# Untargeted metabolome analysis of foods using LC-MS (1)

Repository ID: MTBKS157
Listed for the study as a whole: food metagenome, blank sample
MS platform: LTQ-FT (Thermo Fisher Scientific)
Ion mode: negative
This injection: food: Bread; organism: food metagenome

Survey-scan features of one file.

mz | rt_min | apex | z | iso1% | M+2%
1208.367 | 11.79 | 2.3e4 | - | - | -
696.190 | 11.79 | 2.2e4 | - | - | -
217.049 | 11.79 | 2.2e4 | - | - | -
840.270 | 11.79 | 2.1e4 | - | - | -
379.102 | 11.79 | 2.0e4 | - | - | -
920.281 | 11.79 | 1.8e4 | - | - | -
1182.391 | 11.79 | 1.7e4 | - | - | -
1202.397 | 11.79 | 1.4e4 | - | - | -
541.124 | 11.79 | 1.1e4 | - | - | -
719.323 | 11.79 | 1.1e4 | - | - | -
380.094 | 11.81 | 2.7e4 | - | - | -
609.538 | 11.81 | 1.3e4 | - | - | -
690.545 | 11.81 | 1.2e4 | - | - | -
701.174 | 11.84 | 1.8e4 | - | - | -
480.174 | 11.84 | 1.1e4 | - | - | -
838.120 | 11.84 | 1.0e4 | - | - | -
460.404 | 11.87 | 2.9e4 | - | - | -
719.164 | 11.87 | 2.5e4 | - | - | -
497.045 | 11.87 | 2.4e4 | - | - | -
537.168 | 11.87 | 2.1e4 | - | - | -
957.289 | 11.87 | 2.0e4 | - | - | -
959.298 | 11.87 | 1.7e4 | - | - | -
841.158 | 11.87 | 1.6e4 | - | - | -
789.255 | 11.90 | 4.2e4 | - | - | -
1123.323 | 11.90 | 3.8e4 | - | - | -
424.987 | 11.90 | 3.5e4 | - | - | -
535.152 | 11.90 | 1.9e4 | - | - | -
1285.376 | 11.90 | 1.9e4 | - | - | -
539.607 | 11.90 | 1.1e4 | - | - | -
216.036 | 11.93 | 2.8e4 | - | - | -
379.077 | 11.93 | 2.5e4 | - | - | -
460.390 | 11.93 | 2.1e4 | - | - | -
646.151 | 11.93 | 1.8e4 | - | - | -
997.174 | 11.93 | 1.8e4 | - | - | -
277.033 | 11.93 | 1.6e4 | - | - | -
1265.322 | 11.93 | 1.1e4 | - | - | -
520.843 | 11.93 | 9.2e3 | - | - | -
1064.321 | 11.96 | 2.5e4 | 1 | 71 | -
1385.430 | 11.96 | 2.4e4 | 1 | 59 | -
1226.376 | 11.96 | 2.1e4 | - | - | -
999.171 | 11.96 | 1.8e4 | - | - | -
1117.348 | 11.96 | 1.6e4 | - | - | -
521.095 | 11.96 | 9.9e3 | - | - | -
955.293 | 11.99 | 4.3e4 | 1 | 44 | -
1085.321 | 11.99 | 3.6e4 | - | - | -
1001.216 | 11.99 | 3.3e4 | - | - | -
397.093 | 11.99 | 2.2e4 | - | - | -
956.192 | 11.99 | 1.2e4 | - | - | -
616.852 | 11.99 | 1.0e4 | - | - | -
1247.376 | 12.03 | 3.7e4 | 1 | 35 | -
1047.314 | 12.03 | 3.1e4 | - | - | -
579.179 | 12.03 | 2.7e4 | - | - | -
541.125 | 12.03 | 1.9e4 | - | - | -
659.098 | 12.03 | 1.4e4 | - | - | -
107.829 | 12.03 | 1.3e4 | - | - | -
1117.241 | 12.03 | 1.3e4 | - | - | -
179.056 | 12.07 | 2.3e4 | - | - | -
424.954 | 12.07 | 1.9e4 | - | - | -
1238.354 | 12.07 | 1.8e4 | - | - | -
1220.345 | 12.07 | 1.5e4 | - | - | -
539.156 | 12.07 | 1.0e4 | - | - | -
516.481 | 12.07 | 8.5e3 | - | - | -
539.124 | 12.10 | 4.1e4 | - | - | -
1295.479 | 12.10 | 3.9e4 | 1 | 51 | 39
552.446 | 12.10 | 3.8e4 | - | - | -
1060.335 | 12.10 | 3.1e4 | - | - | -
394.607 | 12.10 | 3.0e4 | - | - | -
424.960 | 12.10 | 2.9e4 | - | - | -
447.136 | 12.10 | 2.3e4 | - | - | -
460.373 | 12.10 | 2.1e4 | - | - | -
453.120 | 12.10 | 2.1e4 | - | - | -
920.727 | 12.10 | 2.0e4 | - | - | -
502.224 | 12.10 | 2.0e4 | - | - | -
963.543 | 12.10 | 9.2e3 | - | - | -
1277.469 | 12.14 | 4.0e4 | 1 | 50 | -
898.282 | 12.14 | 3.0e4 | - | - | -
714.176 | 12.14 | 2.4e4 | - | - | -
910.319 | 12.14 | 2.1e4 | - | - | -
554.121 | 12.14 | 1.7e4 | - | - | -
556.165 | 12.14 | 1.4e4 | - | - | -
718.217 | 12.14 | 1.4e4 | - | - | -
1412.558 | 12.14 | 1.4e4 | - | - | -
1322.444 | 12.14 | 9.7e3 | - | - | -
449.382 | 12.14 | 8.7e3 | - | - | -
818.270 | 12.17 | 4.4e4 | - | - | -
854.330 | 12.17 | 3.4e4 | 1 | 30 | -
1128.398 | 12.17 | 3.3e4 | - | - | -
552.123 | 12.17 | 2.8e4 | - | - | -
1246.483 | 12.17 | 2.2e4 | - | - | -
1130.396 | 12.17 | 2.1e4 | 1 | 51 | -
1132.439 | 12.17 | 2.1e4 | - | - | -
737.250 | 12.17 | 1.7e4 | - | - | -
1394.547 | 12.17 | 1.6e4 | - | - | -
716.172 | 12.17 | 1.4e4 | - | - | -
1290.452 | 12.17 | 1.4e4 | - | - | -
395.134 | 12.17 | 1.4e4 | - | - | -
1027.292 | 12.17 | 1.3e4 | - | - | -
225.062 | 12.17 | 9.1e3 | - | - | -
773.296 | 12.20 | 4.1e4 | 1 | 44 | 34
1349.573 | 12.20 | 3.5e4 | 1 | 47 | -
971.409 | 12.20 | 2.5e4 | - | - | -
1088.489 | 12.20 | 2.0e4 | - | - | -
820.266 | 12.20 | 1.9e4 | - | - | -
568.202 | 12.20 | 1.8e4 | - | - | -
849.266 | 12.20 | 1.7e4 | - | - | -
804.291 | 12.20 | 1.6e4 | - | - | -
833.252 | 12.20 | 1.5e4 | - | - | -
1025.465 | 12.22 | 4.5e4 | 1 | 42 | -
962.481 | 12.22 | 4.2e4 | 1 | 44 | -
669.202 | 12.22 | 4.1e4 | 1 | 25 | 65
1304.599 | 12.22 | 4.0e4 | 1 | 58 | -
605.194 | 12.22 | 3.7e4 | 1 | 32 | -
332.112 | 12.22 | 3.6e4 | - | - | -
683.349 | 12.22 | 3.5e4 | - | - | -
980.493 | 12.22 | 3.2e4 | - | - | -
1007.455 | 12.22 | 3.0e4 | - | - | -
786.281 | 12.22 | 2.8e4 | - | - | -
903.361 | 12.22 | 2.6e4 | - | - | -
831.255 | 12.22 | 2.6e4 | - | - | -
800.428 | 12.22 | 2.5e4 | - | - | -
1142.546 | 12.22 | 2.3e4 | - | - | -
512.175 | 12.22 | 2.0e4 | - | - | -
566.270 | 12.22 | 2.0e4 | - | - | -
1014.320 | 12.22 | 2.0e4 | 1 | 55 | -
424.974 | 12.22 | 1.8e4 | - | - | -
1079.559 | 12.22 | 1.7e4 | - | - | -
1020.440 | 12.22 | 1.7e4 | - | - | -
966.346 | 12.22 | 1.6e4 | - | - | -
962.312 | 12.22 | 1.4e4 | - | - | -
741.307 | 12.22 | 1.3e4 | - | - | -
845.234 | 12.22 | 1.3e4 | 1 | 52 | -
509.147 | 12.22 | 1.3e4 | - | - | -
1307.603 | 12.22 | 1.2e4 | - | - | -
960.968 | 12.22 | 9.4e3 | - | - | -
570.198 | 12.22 | 8.7e3 | - | - | -
863.412 | 12.25 | 4.5e4 | 1 | 40 | 32
690.565 | 12.25 | 3.9e4 | - | - | -
1216.583 | 12.25 | 2.9e4 | 1 | 48 | 37
179.056 | 12.25 | 2.8e4 | - | - | -
789.213 | 12.25 | 2.7e4 | - | - | -
788.277 | 12.25 | 2.6e4 | - | - | -
791.307 | 12.25 | 2.2e4 | - | - | -
394.614 | 12.25 | 2.0e4 | - | - | -
624.228 | 12.25 | 2.0e4 | - | - | -
935.350 | 12.25 | 1.9e4 | - | - | -
874.465 | 12.25 | 1.8e4 | - | - | -
521.172 | 12.25 | 1.7e4 | - | - | -
1247.477 | 12.25 | 1.6e4 | 1 | 82 | -
920.745 | 12.25 | 1.6e4 | - | - | -
921.371 | 12.25 | 1.5e4 | - | - | -
626.225 | 12.25 | 1.5e4 | - | - | -
905.357 | 12.25 | 1.5e4 | - | - | -
1261.559 | 12.25 | 1.5e4 | - | - | -
629.253 | 12.25 | 1.4e4 | - | - | -
460.381 | 12.25 | 1.4e4 | - | - | -
1097.572 | 12.25 | 1.3e4 | - | - | -
1249.520 | 12.25 | 9.6e3 | - | - | -
766.313 | 12.25 | 8.8e3 | - | - | -
368.307 | 12.25 | 8.8e3 | - | - | -
515.864 | 12.25 | 6.6e3 | - | - | -
1144.478 | 12.28 | 3.3e4 | 1 | 34 | 31
937.450 | 12.28 | 3.3e4 | 1 | 53 | -
640.307 | 12.28 | 3.1e4 | - | - | -
1157.462 | 12.28 | 3.1e4 | 1 | 39 | 50
757.386 | 12.28 | 2.1e4 | - | - | -
687.212 | 12.28 | 1.8e4 | - | - | -
878.329 | 12.28 | 1.7e4 | - | - | -
1129.401 | 12.28 | 1.7e4 | - | - | -
1333.660 | 12.28 | 1.6e4 | - | - | -
815.344 | 12.28 | 1.6e4 | - | - | -
1054.530 | 12.28 | 1.5e4 | - | - | -
995.408 | 12.28 | 1.4e4 | - | - | -
334.109 | 12.28 | 1.4e4 | - | - | -
523.227 | 12.28 | 9.3e3 | - | - | -
777.327 | 12.31 | 3.7e4 | 1 | 32 | 31
613.836 | 12.31 | 3.3e4 | - | - | -
1011.486 | 12.31 | 3.2e4 | - | - | -
1040.383 | 12.31 | 3.0e4 | 1 | 45 | 78
1027.398 | 12.31 | 2.4e4 | 1 | 43 | -
703.290 | 12.31 | 2.2e4 | - | - | -
552.454 | 12.31 | 1.9e4 | - | - | -
507.150 | 12.31 | 1.8e4 | - | - | -
469.133 | 12.31 | 1.8e4 | - | - | -
698.265 | 12.31 | 1.7e4 | - | - | -
1069.446 | 12.31 | 1.7e4 | - | - | -
1085.357 | 12.31 | 1.6e4 | - | - | -
408.146 | 12.31 | 1.5e4 | - | - | -
689.209 | 12.31 | 1.5e4 | - | - | -
700.262 | 12.31 | 1.4e4 | - | - | -
502.233 | 12.31 | 1.1e4 | - | - | -
665.144 | 12.31 | 1.1e4 | - | - | -
977.362 | 12.31 | 1.1e4 | - | - | -
862.277 | 12.31 | 9.7e3 | - | - | -
763.246 | 12.31 | 9.6e3 | - | - | -
1044.425 | 12.31 | 9.0e3 | - | - | -
927.345 | 12.31 | 8.5e3 | - | - | -
1188.355 | 12.31 | 7.2e3 | 1 | 66 | -
390.071 | 12.31 | 7.0e3 | - | - | -
748.265 | 12.34 | 4.5e4 | 1 | 25 | 26
581.186 | 12.34 | 3.2e4 | 1 | 20 | 71
